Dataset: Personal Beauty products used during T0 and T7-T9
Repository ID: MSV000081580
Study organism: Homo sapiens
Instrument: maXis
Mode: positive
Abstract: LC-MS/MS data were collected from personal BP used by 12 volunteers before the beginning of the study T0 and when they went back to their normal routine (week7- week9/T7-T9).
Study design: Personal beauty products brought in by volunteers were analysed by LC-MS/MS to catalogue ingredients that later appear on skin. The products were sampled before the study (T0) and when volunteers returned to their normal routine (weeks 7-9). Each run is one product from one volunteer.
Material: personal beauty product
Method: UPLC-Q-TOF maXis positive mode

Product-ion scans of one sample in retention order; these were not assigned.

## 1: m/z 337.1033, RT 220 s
337.104 999
261.049 392
192.102 344
279.070 279
160.987 263
313.152 263
300.988 252
235.095 242
270.136 210
130.867 199
231.043 183
321.271 183
316.001 177
334.757 166
258.901 161
294.055 150
335.172 140
160.023 124
298.242 54
261.158 38

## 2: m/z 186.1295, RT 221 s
145.103 999
163.115 971
186.128 580
102.974 496
156.059 496
164.113 461
174.056 426
103.061 419
84.959 384
164.990 370
181.131 363
163.052 335
158.107 307
121.065 293

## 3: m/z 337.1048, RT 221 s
337.105 999
313.199 187
277.012 180
298.180 167
291.123 157
261.056 154
303.061 154
319.289 137
115.071 127
220.024 124
296.107 120
223.937 117
296.045 114
212.155 60

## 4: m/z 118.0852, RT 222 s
118.086 999
107.949 147
113.961 129
102.055 95
78.048 93

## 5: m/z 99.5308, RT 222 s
88.023 999
97.027 575

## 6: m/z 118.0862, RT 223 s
118.086 999
100.436 222

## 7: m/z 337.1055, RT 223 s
337.104 999
287.098 247
180.023 234
170.038 230
203.064 205
89.059 192
297.090 186
298.033 179
191.112 144
257.246 141
304.305 135
295.167 112
335.180 112
335.263 96
254.075 93
319.293 77

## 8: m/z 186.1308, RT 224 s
186.131 999
163.119 881
159.009 848
164.116 772
145.113 646
127.093 630
161.036 537
181.127 512
148.979 487
161.940 453
153.093 420
128.939 378
147.085 353

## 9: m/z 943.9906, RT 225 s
943.991 999
386.470 227
942.055 206
133.085 199
490.789 199
593.662 189
325.941 175
370.192 158
872.452 158
836.449 155
875.979 155
903.110 151
107.964 148
493.037 148
458.922 141
725.603 130
729.222 127
804.883 127
818.760 127
928.485 127
303.916 124
309.204 124

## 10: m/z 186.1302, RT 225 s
163.114 999
186.133 924
145.106 883
127.092 598
162.013 469
84.959 442
93.035 428
135.088 428
99.060 387
128.097 374
181.116 285
167.006 102

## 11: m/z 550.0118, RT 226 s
115.960 999
526.998 903
519.022 592
535.648 592
89.060 555
519.502 511
391.925 488
508.608 481
525.983 466
527.489 451
541.294 451
530.269 437
540.993 429
547.323 429
113.959 385
207.066 385
247.931 377
309.973 377
326.703 377
177.981 370
207.966 370
342.237 370

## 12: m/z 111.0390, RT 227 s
87.003 999
106.035 402
97.025 383
102.030 339

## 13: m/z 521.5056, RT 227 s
507.488 999
333.972 633
403.034 633
270.954 598
347.257 598
503.255 544
498.493 526
425.271 508
336.848 482
359.032 455
451.483 455
181.799 428
483.286 419
321.930 410
326.017 410
505.112 410
140.061 392
198.089 392
406.250 357
462.284 312
480.249 312
278.987 303

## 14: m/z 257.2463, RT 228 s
241.218 999
239.200 949
106.033 932
218.009 847
239.145 847
142.963 830
145.117 796
187.069 779
216.015 779
241.027 644
242.173 593
257.244 508
89.057 474

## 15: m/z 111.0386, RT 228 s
87.004 999
99.013 615
96.011 484
77.997 438
97.029 430
93.990 392
99.126 146

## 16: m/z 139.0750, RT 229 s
116.969 999
95.055 859
120.042 839

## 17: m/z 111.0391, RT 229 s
87.007 999
88.024 972
97.029 851
96.009 540
99.015 500
100.897 419

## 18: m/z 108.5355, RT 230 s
98.512 999
97.514 368
89.508 165
96.009 151
87.000 126
90.949 75

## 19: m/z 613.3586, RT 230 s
177.121 999
459.284 704
221.135 686
547.342 608
560.950 591
371.221 573
107.071 565
199.127 565
611.828 556
89.060 547
613.358 539
91.049 513
602.920 513
505.296 504
554.191 504
352.216 487
382.047 487
129.054 478
351.802 478
330.866 469
503.322 469
330.237 460

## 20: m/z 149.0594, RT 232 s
88.014 999
130.007 542
107.049 517

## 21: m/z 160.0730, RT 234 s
113.966 999
139.054 903
142.946 770
90.979 710
118.942 710
98.999 698
143.994 578
97.967 541
127.090 265

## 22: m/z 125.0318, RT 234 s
125.029 999
113.040 806
93.029 677
84.959 644
104.865 311

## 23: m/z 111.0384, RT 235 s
99.012 999
87.002 728
77.997 654
96.009 598
88.030 486
91.907 280
99.985 121

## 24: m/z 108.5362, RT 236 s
98.512 999
87.002 307
97.513 223
89.505 190
96.513 150
100.207 93
102.948 69
98.758 66
88.621 42

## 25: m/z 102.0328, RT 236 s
88.022 999
79.016 418
97.026 251
80.016 230
91.031 195
100.031 188
84.956 166
97.113 67

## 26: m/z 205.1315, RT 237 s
161.056 999
158.973 825
165.998 651
177.017 535
187.145 535

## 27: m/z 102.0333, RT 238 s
88.022 999
79.017 666
100.030 358
91.027 242
97.029 214
84.960 182
88.076 95

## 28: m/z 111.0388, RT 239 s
88.024 999
87.004 920
99.011 791
77.995 503
100.030 446
106.035 431
79.020 381
90.005 374
98.934 352
97.030 338

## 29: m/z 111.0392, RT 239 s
96.010 999
87.002 878
88.021 701
97.013 628
99.015 556
99.945 467
93.070 362
89.125 153
90.007 145

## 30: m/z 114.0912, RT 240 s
114.090 999
99.023 155
95.044 59
